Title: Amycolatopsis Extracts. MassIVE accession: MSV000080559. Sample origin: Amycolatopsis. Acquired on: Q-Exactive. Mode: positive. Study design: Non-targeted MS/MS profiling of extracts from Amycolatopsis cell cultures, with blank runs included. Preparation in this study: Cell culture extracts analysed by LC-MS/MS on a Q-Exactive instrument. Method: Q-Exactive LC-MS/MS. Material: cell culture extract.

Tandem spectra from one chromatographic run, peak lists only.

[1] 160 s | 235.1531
101.060 999
179.107 49

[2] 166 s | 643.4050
86.097 701
185.165 259
199.181 734
205.082 101
213.161 209
227.176 999
229.119 145
318.168 48
326.243 430
328.189 110
417.234 118
439.328 92

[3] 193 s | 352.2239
86.096 379
94.950 381
101.060 999
118.925 430
120.081 569
136.073 586
140.144 617
160.076 747
209.129 600
324.123 744

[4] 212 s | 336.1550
116.071 497
193.097 999
202.031 57
220.997 103
221.093 146
230.027 749
231.036 164
234.005 45
261.999 100
263.007 394

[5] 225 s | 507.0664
174.055 161
186.055 83
198.055 69
200.071 431
202.032 83
230.027 563
230.830 41
231.035 151
234.005 664
244.060 207
260.036 59
261.022 63
261.999 999
276.032 78
278.048 384
363.103 43
507.068 210

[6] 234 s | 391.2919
96.044 78
149.024 999
167.034 91
391.295 220

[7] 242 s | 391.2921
149.023 999
167.034 87
178.159 127
391.295 445

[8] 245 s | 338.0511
77.006 40
119.016 999
146.060 80
218.118 69
220.043 234
231.036 96
246.059 121
246.128 67
274.122 396
290.049 91
292.133 65
305.104 64
320.128 452
320.221 164
338.048 487

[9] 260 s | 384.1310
107.049 125
116.053 371
135.044 77
157.098 46
172.115 423
206.103 999
225.160 138
338.031 102
366.025 349
384.130 415

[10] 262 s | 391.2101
149.024 999
167.034 142
391.209 510

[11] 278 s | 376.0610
98.984 999
111.900 45
174.992 86
176.990 242
182.191 268
249.233 106
252.998 113
254.994 70

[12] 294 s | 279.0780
149.024 205
262.081 999
